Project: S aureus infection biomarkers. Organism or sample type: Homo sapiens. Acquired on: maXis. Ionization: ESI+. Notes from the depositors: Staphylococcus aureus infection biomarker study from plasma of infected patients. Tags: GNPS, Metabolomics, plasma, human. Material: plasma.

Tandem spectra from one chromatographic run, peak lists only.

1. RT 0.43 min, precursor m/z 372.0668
<pre>
196.0328,999
372.0630,138
197.0381,127
221.0009,101
193.1161,41
191.0407,40
135.0005,38
104.9922,37
196.0824,33
218.0726,32
132.9875,32
162.9967,31
204.9836,30
209.0894,20
</pre>

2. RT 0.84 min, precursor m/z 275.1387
<pre>
245.0800,999
126.0900,705
190.0855,572
227.0691,408
199.0906,405
209.0590,211
246.0827,93
178.0378,92
160.0273,86
202.0740,65
220.0854,64
204.0521,57
132.0488,45
127.0936,43
263.0911,40
142.0163,40
218.0673,37
153.1001,36
124.0060,36
200.0572,35
228.0711,35
125.1067,34
184.0646,33
232.0493,32
214.0386,30
181.0805,27
98.0941,26
166.0545,23
186.0409,23
</pre>

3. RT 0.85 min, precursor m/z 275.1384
<pre>
245.0798,999
126.0904,842
190.0857,548
227.0688,449
199.0912,426
209.0586,245
178.0372,129
246.0831,101
127.0940,84
160.0280,73
220.0846,69
263.0905,65
202.0745,64
132.0495,61
142.0165,56
153.1011,47
204.0527,47
125.1060,46
232.0486,44
228.0722,42
214.0379,38
218.0675,36
200.0585,34
184.0644,31
124.0053,29
186.0421,28
182.0477,27
200.0928,24
156.0536,24
181.0797,24
98.0953,23
166.0534,21
</pre>

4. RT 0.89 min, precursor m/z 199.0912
<pre>
175.9997,999
126.0893,869
157.9888,619
178.0443,178
98.0950,166
139.9803,162
182.0270,152
124.0735,146
191.9968,125
184.0046,117
171.9681,116
160.0249,114
124.0083,89
160.0100,74
194.0135,72
176.9990,65
105.0314,60
186.0037,58
103.9434,57
172.9618,52
161.0335,51
143.9735,50
186.0299,50
183.0159,47
</pre>

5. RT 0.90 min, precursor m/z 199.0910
<pre>
175.9992,999
126.0901,619
157.9879,391
171.9648,214
160.0294,187
182.0263,175
139.9748,148
184.0056,108
177.0020,106
142.0145,104
194.0136,88
178.0015,80
181.9896,71
186.0021,71
180.0138,69
167.9871,64
112.0348,62
99.9840,59
98.0600,58
97.0871,57
143.9734,57
184.9709,55
192.0122,54
153.0289,52
174.0076,49
</pre>

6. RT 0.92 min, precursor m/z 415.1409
<pre>
245.0813,999
227.0700,261
209.0594,162
263.0434,116
246.0850,103
379.1596,103
263.0911,59
220.0845,46
281.0575,44
176.0220,37
380.1671,35
264.0497,32
193.0872,31
204.0468,30
228.0714,30
232.0525,26
265.0466,23
178.0374,21
191.0234,21
246.0393,20
</pre>

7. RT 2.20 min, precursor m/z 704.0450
<pre>
644.0131,999
645.0097,263
643.9153,91
602.0167,55
316.0439,53
</pre>

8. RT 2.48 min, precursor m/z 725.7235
<pre>
144.1005,999
100.0752,913
100.1111,866
118.0841,221
299.1707,207
303.0934,169
329.0785,166
185.1283,158
242.0819,130
83.0488,110
145.1018,98
101.1142,85
127.0739,81
360.1197,79
151.0738,70
126.0919,65
240.0643,63
145.0495,62
127.0365,60
155.1190,46
101.0802,44
304.1001,44
443.0529,39
330.0781,38
286.0697,38
82.0620,37
</pre>

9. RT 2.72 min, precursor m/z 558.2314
<pre>
276.1589,999
277.1637,243
452.1867,181
107.0485,167
258.1510,153
382.2009,95
259.1338,91
247.1334,70
383.2092,60
175.0744,47
453.1957,40
558.2234,38
144.0523,36
</pre>

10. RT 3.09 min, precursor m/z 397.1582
<pre>
397.1578,999
288.0272,150
260.0262,89
361.2029,49
306.0266,43
245.0820,40
241.0584,36
287.9951,36
182.8853,34
287.0260,32
289.0253,31
361.1651,29
</pre>

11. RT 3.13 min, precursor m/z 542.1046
<pre>
366.2058,999
302.0199,857
367.2068,363
366.0737,244
304.0201,205
303.0222,179
320.0285,171
366.1569,145
274.1437,107
348.0595,94
367.0836,86
368.0638,83
368.2116,69
365.1860,55
348.2028,52
322.0240,51
365.2563,47
187.1510,45
</pre>

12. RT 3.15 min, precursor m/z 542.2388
<pre>
366.2050,999
542.2340,208
367.2065,189
302.0185,67
91.0554,65
304.0248,53
368.2129,50
274.1445,45
348.1892,35
92.0566,31
368.0705,25
366.0709,23
349.1894,23
229.1219,21
337.9532,21
</pre>

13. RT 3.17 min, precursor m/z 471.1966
<pre>
471.1956,999
435.2168,124
200.0867,29
184.0772,22
383.2417,20
215.0602,19
110.0713,18
</pre>

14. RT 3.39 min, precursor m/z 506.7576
<pre>
129.1015,999
226.1176,538
213.0870,314
185.0944,236
215.1373,234
84.0829,233
209.0907,207
139.0843,204
102.0529,176
173.0916,175
130.1035,150
198.1236,144
244.1259,142
201.0907,141
216.1352,133
369.1856,119
405.2051,114
104.0520,111
240.1319,104
199.0695,100
202.0831,99
344.1255,97
170.1167,91
227.1077,90
219.0801,88
260.2058,88
391.1961,82
258.1487,82
276.1692,82
313.1574,82
415.1674,75
235.1072,73
120.0775,71
122.0938,71
153.0955,70
332.1230,69
</pre>

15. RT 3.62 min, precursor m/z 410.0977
<pre>
302.0186,999
304.0204,215
223.0618,203
303.0209,183
266.0408,105
198.0558,77
180.0471,74
166.0837,65
149.0111,63
258.0353,63
274.0301,55
168.0955,51
141.0207,48
289.0175,47
150.0878,46
227.0806,46
259.0323,45
183.0173,44
239.0581,43
305.1473,41
307.0291,40
244.0201,37
</pre>

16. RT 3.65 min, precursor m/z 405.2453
<pre>
405.2445,999
237.0032,161
218.9920,98
339.2169,59
403.2165,52
297.0364,49
269.2354,46
346.9174,45
</pre>

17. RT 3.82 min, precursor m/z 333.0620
<pre>
241.0972,999
226.0704,451
213.1008,265
283.1059,222
255.1125,205
227.1176,166
242.0985,164
212.0939,148
227.0779,139
229.0980,138
333.0613,133
240.0894,114
198.0839,84
284.1114,72
210.0855,71
228.0903,69
209.1047,64
184.1063,52
228.1210,52
185.1013,48
226.0366,48
231.0465,48
197.0701,45
159.1142,43
168.0777,43
196.0717,43
256.1111,43
248.9979,42
184.0753,42
199.1346,41
109.1033,40
156.0732,40
170.0976,40
187.0865,39
213.0647,39
211.0856,39
</pre>

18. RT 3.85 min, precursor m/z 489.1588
<pre>
489.1655,999
453.1912,97
133.0835,67
113.0195,59
280.9910,56
335.1273,55
</pre>

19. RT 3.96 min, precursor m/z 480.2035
<pre>
135.0804,999
209.1158,818
173.0925,280
210.1196,186
223.0773,115
107.0477,86
251.1270,84
133.0645,76
136.0790,70
175.0586,67
174.0975,63
159.0824,58
193.0760,58
239.0856,57
252.1294,48
185.0931,44
345.1157,44
165.0354,43
207.0674,42
114.0365,37
175.1137,37
233.1187,37
241.0997,34
</pre>

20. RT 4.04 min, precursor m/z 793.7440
<pre>
213.0868,999
284.1234,508
339.2012,335
183.1480,314
514.1779,286
763.9337,231
211.1438,215
764.4321,171
443.1407,168
328.1143,121
340.2083,113
185.0546,111
169.1344,99
425.1285,99
764.9352,97
214.0901,96
231.0602,91
185.0912,90
197.1279,89
298.1729,87
285.1282,83
230.1129,81
486.1883,79
228.1691,75
515.1727,71
169.0934,60
203.0626,59
311.2111,58
101.0694,57
615.3377,56
184.1492,49
256.1263,48
141.1011,47
755.4116,46
310.1001,45
214.1559,44
</pre>

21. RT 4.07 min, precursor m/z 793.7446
<pre>
213.0868,999
284.1231,405
339.2006,289
183.1485,276
514.1786,185
211.1445,179
298.1779,166
340.2004,144
214.0864,142
763.9148,141
197.1265,125
185.0740,121
169.0968,118
228.1696,116
328.1117,110
169.1344,109
185.0949,107
242.1527,101
764.4341,99
417.1221,97
502.2825,95
443.1264,83
141.1002,82
231.0586,81
515.1799,74
354.1227,61
229.0838,61
469.1595,60
159.0760,59
485.2607,58
285.1278,57
706.9026,57
208.1059,56
230.1139,56
256.1313,52
268.0952,52
</pre>

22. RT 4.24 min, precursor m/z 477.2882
<pre>
283.2407,999
287.1944,504
213.1659,365
162.1145,312
201.1620,294
284.2584,286
173.1285,277
135.1107,215
187.1451,211
107.0869,201
121.1014,201
331.1191,201
373.2555,201
263.0162,199
283.1967,199
185.1290,194
411.2386,187
147.1125,182
</pre>

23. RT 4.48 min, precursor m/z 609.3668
<pre>
484.2791,999
359.1956,653
609.3712,512
485.2859,279
360.1974,207
486.2520,106
180.0986,66
504.2692,59
194.1168,54
487.2597,52
584.2140,47
468.2455,42
166.0872,40
126.0904,36
566.2136,34
505.2718,28
181.1051,26
358.1869,26
303.1762,25
</pre>

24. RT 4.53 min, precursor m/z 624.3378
<pre>
622.0291,999
540.0071,139
355.2621,63
309.2557,63
477.9887,57
558.0173,42
393.9695,36
448.3040,35
475.9937,32
455.9875,29
413.9766,25
337.2515,22
415.9698,21
</pre>

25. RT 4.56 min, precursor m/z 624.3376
<pre>
622.0288,999
540.0056,139
477.9899,56
558.0166,46
475.9935,31
393.9698,31
455.9854,25
413.9763,24
415.9725,20
</pre>

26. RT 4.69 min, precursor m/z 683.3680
<pre>
266.1022,999
194.1151,448
319.2017,182
622.0344,148
221.1062,142
267.1067,131
303.1653,107
204.0919,93
168.1030,84
220.0990,79
222.1107,78
391.1854,69
304.1751,58
506.3489,54
623.0469,53
319.1708,48
320.1936,45
126.0879,43
470.2449,42
</pre>

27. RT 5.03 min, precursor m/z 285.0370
<pre>
193.0874,999
222.1160,750
154.0413,619
257.0839,457
241.0484,456
228.0559,453
285.0370,262
259.0812,191
221.1065,169
239.0324,169
223.1225,144
156.0350,140
267.0317,127
179.0347,124
216.0513,120
242.0549,120
172.0590,116
113.0590,113
182.0450,112
227.0479,101
180.0234,99
194.0956,98
229.0619,89
195.0405,88
183.0430,87
143.0579,83
147.0689,82
165.0009,82
177.0212,80
161.0113,79
182.0224,77
229.0384,75
184.0443,68
139.0543,64
281.9104,64
143.0927,63
</pre>

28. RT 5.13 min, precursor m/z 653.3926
<pre>
236.1274,999
361.2132,233
237.1305,140
176.1032,82
134.0989,80
194.1183,64
362.2083,54
301.1973,34
218.1119,33
651.3901,27
129.1017,26
236.0763,25
452.2393,25
479.2979,23
127.0950,23
523.0802,23
307.1486,21
635.3250,21
192.1005,20
</pre>

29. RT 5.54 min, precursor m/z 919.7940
<pre>
207.1107,999
187.1061,856
187.0891,735
136.0728,613
246.1121,592
173.0698,560
357.2168,502
889.1209,497
215.0946,491
129.1004,481
130.1044,470
643.9997,470
159.0854,460
103.0394,418
110.0701,418
765.4796,407
</pre>

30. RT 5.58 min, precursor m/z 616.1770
<pre>
616.1766,999
557.1636,506
558.1655,181
614.1817,56
559.1719,38
498.1500,32
555.1701,30
543.1484,11
</pre>

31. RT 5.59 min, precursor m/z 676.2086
<pre>
616.1753,999
617.1797,310
557.1611,117
618.1849,70
558.1702,54
614.1796,50
521.1437,38
617.0897,27
522.1326,26
84.0805,25
657.1829,22
656.1682,20
614.1216,20
</pre>

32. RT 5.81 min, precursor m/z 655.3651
<pre>
339.1787,999
616.1721,270
340.1781,142
165.0937,120
557.1666,71
555.1605,56
107.0808,54
337.1850,54
425.3378,50
205.1243,47
184.0736,42
341.1939,40
337.2316,39
306.9501,38
443.0679,37
</pre>

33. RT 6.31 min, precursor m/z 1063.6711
<pre>
520.3394,999
544.3392,944
184.0726,387
1063.6716,276
545.3425,265
521.3425,257
104.1063,168
502.3277,51
546.3451,49
526.3284,45
522.3451,44
542.3219,37
185.0752,21
</pre>

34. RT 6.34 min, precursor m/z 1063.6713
<pre>
520.3390,999
544.3391,958
184.0722,446
545.3423,261
521.3427,260
104.1063,224
1063.6731,204
502.3287,50
546.3461,48
526.3287,45
542.3204,45
522.3453,44
185.0761,23
</pre>

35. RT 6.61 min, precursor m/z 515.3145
<pre>
459.2475,999
104.1055,397
146.9828,173
313.2736,168
184.0719,113
460.2486,61
216.9763,58
478.3214,51
240.1015,30
496.3318,29
195.0946,28
</pre>

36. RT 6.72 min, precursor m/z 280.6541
<pre>
184.0731,999
216.9776,701
190.9624,470
104.1065,444
172.9523,243
124.9995,234
228.9775,194
131.0005,184
198.9675,180
149.0121,177
136.9298,141
154.9408,126
180.9575,116
162.9467,112
86.0946,112
112.9909,85
118.9195,69
185.0730,64
192.9637,63
234.9899,57
210.9668,57
167.0225,56
163.0131,48
258.0443,47
181.0270,46
150.0367,45
244.0221,43
246.9830,42
198.9370,35
196.9459,34
240.0997,33
135.9228,31
98.9811,29
165.0313,28
208.9726,27
165.0134,24
</pre>

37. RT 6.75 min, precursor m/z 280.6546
<pre>
184.0727,999
104.1069,810
190.9617,703
216.9780,675
172.9503,426
149.0238,319
180.9565,291
124.9975,288
131.0001,190
228.9774,186
86.0979,176
154.9412,173
112.9900,149
258.0391,143
192.9544,114
162.9482,109
166.0625,109
136.9315,104
130.9793,101
198.9745,94
196.9582,92
214.9566,90
210.9653,86
217.9824,81
230.9715,78
185.0750,77
234.9876,75
181.0262,74
208.9697,73
118.9177,69
167.0233,64
158.0402,59
150.0394,57
213.9545,56
98.9837,55
132.0076,52
</pre>

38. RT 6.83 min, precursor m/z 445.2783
<pre>
195.0647,999
223.0598,498
167.0692,429
169.0484,307
151.0743,288
149.0595,214
196.0677,173
123.0799,171
197.0808,156
141.0538,138
241.0696,136
169.0844,126
213.0766,106
177.0520,84
193.0493,84
224.0622,72
221.0440,63
121.0626,62
168.0732,57
179.0682,53
239.0544,40
155.0687,33
152.0784,29
165.0504,26
124.0850,23
170.0537,22
178.0558,22
107.0483,21
147.0448,21
</pre>

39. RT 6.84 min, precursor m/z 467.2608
<pre>
467.2599,999
465.2471,130
216.9817,71
292.2938,70
184.0724,66
411.2003,60
372.2875,42
198.0819,41
310.3135,39
393.1979,38
104.1098,38
409.1835,35
235.1681,35
201.1662,33
215.1772,31
250.0161,31
371.3003,31
343.2030,30
</pre>

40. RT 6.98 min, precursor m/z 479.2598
<pre>
479.2613,999
184.0733,210
341.3029,169
104.1086,99
424.1991,81
477.2929,64
423.1939,62
109.0672,59
148.0751,56
213.0744,55
301.0868,50
</pre>
